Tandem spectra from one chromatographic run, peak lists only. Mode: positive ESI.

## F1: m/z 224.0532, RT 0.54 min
108.0444 41
125.0713 41
144.0499 42
153.0439 44
159.9695 52
160.0692 48
162.0553 999
163.0593 70
164.0341 109
165.0603 154
206.0796 60

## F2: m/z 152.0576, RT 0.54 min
89.0591 266
107.0710 89
135.0278 82
152.0568 999

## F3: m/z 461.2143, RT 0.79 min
145.0195 98
232.9526 120
239.9535 95
242.0440 95
242.0974 999
243.1059 212
244.1019 120
260.9659 117
265.2168 86
276.0381 92
310.9948 101
342.1758 92
365.0687 111
401.9813 89
415.1192 89
415.7109 98
418.9727 92
459.2254 105

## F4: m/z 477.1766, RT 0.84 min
138.0590 122
146.0116 170
160.0756 116
167.0617 102
168.0713 153
246.0679 109
258.0628 126
261.1131 99
276.0737 445
287.0675 119
294.0875 119
332.1497 166
339.0852 105
344.9681 99
453.1194 95
459.1682 160
474.1689 126
477.1759 999

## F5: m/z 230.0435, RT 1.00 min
118.0746 239
132.9579 201
163.0234 163
163.0400 239
173.0120 151
179.0168 201
179.0481 101
181.0239 383
183.1120 145
184.0617 113
189.1418 182
192.0672 201
195.0620 251
206.1261 113
207.0222 101
212.1357 119
230.0396 999

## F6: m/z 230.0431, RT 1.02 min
105.0362 155
130.0839 100
147.1124 133
163.9433 100
164.9635 89
183.0639 172
187.9687 211
195.0717 133
207.0418 122
210.1072 189
225.0118 166
230.0409 999

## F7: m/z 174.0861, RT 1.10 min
88.9491 146
120.0196 183
122.0151 219
131.9325 134
137.9977 134
144.0847 122
149.9375 329
150.0115 170
153.9493 128
154.9832 225
155.1002 195
156.0104 999
160.0352 158
160.0742 250
172.0559 274

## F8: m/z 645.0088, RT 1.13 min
111.0457 415
170.0635 461
313.1744 523
329.1080 307
351.0065 553
352.1135 384
354.1316 354
388.9464 461
431.5255 860
469.1080 399
498.9358 354
499.0025 354
499.9487 553
506.3893 369
533.7940 399
568.4308 369
603.0337 476
645.0142 999

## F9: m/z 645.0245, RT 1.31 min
127.0594 511
132.1037 999
269.0616 444
289.0523 533
296.0956 644
336.9436 422
354.9027 533
356.1176 444
407.0380 511
433.1153 400
444.1293 622
451.0361 644
477.9724 489
515.9160 799
516.0259 755
538.2697 733
589.0455 533
590.2023 577

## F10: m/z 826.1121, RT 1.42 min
146.0629 163
188.0707 134
201.1380 102
205.1063 290
229.9795 77
247.9343 96
411.9858 83
462.0674 80
506.0838 86
540.0075 99
562.5917 102
563.9824 93
621.9778 140
622.0301 999
623.0316 405
624.0288 80
635.9373 83
644.0118 89

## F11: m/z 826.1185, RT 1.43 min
146.0596 157
187.0831 123
188.0728 289
189.0712 95
205.0949 292
207.0664 98
235.0053 98
246.9378 86
287.9532 98
382.0290 92
413.9839 105
415.9736 148
540.0007 105
614.0119 101
622.0281 999
623.0296 421
662.9525 95
778.9769 114

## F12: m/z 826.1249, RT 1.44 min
146.0585 68
171.0697 46
182.9738 47
188.0717 82
205.0982 342
206.1065 75
230.9270 48
272.9323 48
320.9924 65
457.9618 44
476.0128 47
598.9782 43
622.0290 999
623.0229 122
643.9965 48

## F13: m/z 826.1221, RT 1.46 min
178.1211 47
188.0715 250
205.0983 408
309.9480 42
314.2059 47
331.9596 48
373.9717 52
392.0317 63
393.9740 45
413.9682 65
485.9258 48
540.0035 79
619.3365 42
622.0300 999
623.0383 166
624.0299 55
731.5162 48

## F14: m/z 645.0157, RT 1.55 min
244.1357 413
255.0249 603
258.9490 327
304.9409 620
378.0410 362
396.9705 379
398.9341 413
437.9441 293
444.1539 569
447.8130 551
458.2742 345
505.7535 448
540.3864 431
559.9741 396
563.8677 396
637.2591 310
641.4944 603
645.0076 999

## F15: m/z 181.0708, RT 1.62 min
97.9669 111
113.9598 240
121.0655 98
124.0506 341
140.0675 70
140.9333 54
159.9657 183
181.0726 999

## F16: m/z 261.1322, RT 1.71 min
81.0694 19
84.0418 31
86.0958 67
87.1003 35
113.0565 22
121.0441 16
130.0520 29
132.1014 110
133.1076 19
148.9328 17
193.0376 19
213.0976 19
217.0238 19
234.9606 43
244.1176 47
249.0106 20
252.9636 16
261.1315 999

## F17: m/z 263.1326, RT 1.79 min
261.1287 999
263.1353 255

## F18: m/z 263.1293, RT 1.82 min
254.8747 44
261.1316 999

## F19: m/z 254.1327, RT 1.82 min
89.0611 202
103.0400 384
107.0710 111
121.0484 108
121.0842 193
133.0821 507
147.0703 100
164.0678 73
177.1105 161
178.1170 85
185.9417 97
191.0871 88
203.9357 88
207.1243 308
226.0988 79
235.1197 120
239.1508 999
254.1335 91

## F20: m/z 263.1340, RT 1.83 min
105.9564 41
115.0764 41
181.9176 50
202.0997 41
261.1309 999
263.1360 365

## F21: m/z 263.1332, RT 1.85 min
250.8769 41
261.0912 55
261.1311 999
263.1367 234

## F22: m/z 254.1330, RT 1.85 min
87.0436 254
89.0598 999
103.0383 557
103.0737 140
119.0417 94
125.0585 108
133.0877 428
149.0680 126
177.1057 174
183.0833 103
195.1242 128
198.0441 106
207.1213 454
208.1251 148
227.0250 126
236.0138 120
237.0529 88
239.1495 951

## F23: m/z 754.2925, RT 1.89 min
138.0540 428
144.0665 138
168.0651 100
186.0725 126
254.9295 98
256.1110 86
269.1360 112
276.1068 474
294.1181 299
344.1029 100
443.9167 89
448.1269 80
479.1901 999
480.1882 448
481.1913 132
587.5293 83
687.6474 106
690.9346 80

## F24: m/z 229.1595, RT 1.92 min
86.0956 945
87.0978 79
114.9707 62
116.0697 999
116.9472 43
117.0725 103
123.0770 44
128.0699 90
163.9424 107
187.1011 57
204.9653 72
211.1072 128
229.1559 892

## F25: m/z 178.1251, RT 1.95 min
91.0559 149
113.9649 83
119.0459 164
135.9450 77
146.0394 95
149.0705 100
154.0368 100
154.9449 72
155.0302 92
167.0226 106
174.9689 52
178.1229 999

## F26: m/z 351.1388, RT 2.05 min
84.0448 110
120.0846 96
123.0712 127
155.9777 117
164.0678 110
165.0386 96
166.0874 93
187.0226 100
192.0635 106
212.0664 96
239.0711 86
274.1157 93
290.0985 96
311.0363 117
331.1277 89
338.9978 120
349.1723 96
351.1426 999

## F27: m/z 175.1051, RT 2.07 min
86.0980 234
91.0532 56
106.9912 53
129.1013 449
131.9314 86
132.1030 999
157.0990 74

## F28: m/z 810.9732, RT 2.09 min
126.0568 134
128.0722 194
138.0539 800
139.0594 128
146.0816 122
168.0714 202
170.0801 842
182.0454 145
186.0824 111
188.0911 999
200.0578 242
204.0888 205
218.0629 151
405.1532 120
421.1506 213
528.0125 117
608.2218 478
804.9752 114

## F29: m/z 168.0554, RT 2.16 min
84.9604 118
91.0233 91
102.9698 78
116.9618 82
124.0737 59
126.0420 183
139.0490 85
143.9975 82
145.0417 163
146.0412 69
149.0731 98
151.0923 65
157.9406 55
160.9839 78
168.0544 999

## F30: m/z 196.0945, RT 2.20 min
89.0609 179
125.0198 68
129.1021 68
136.0568 94
137.0594 85
138.0665 133
155.0654 98
172.9796 98
174.0307 81
174.0638 104
179.1058 88
196.0963 999

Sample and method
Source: Homo sapiens
Instrument: maXis impact HD
Run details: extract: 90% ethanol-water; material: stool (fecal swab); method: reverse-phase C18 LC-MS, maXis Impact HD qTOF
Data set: American Gut Phase 1 - Metabolomics
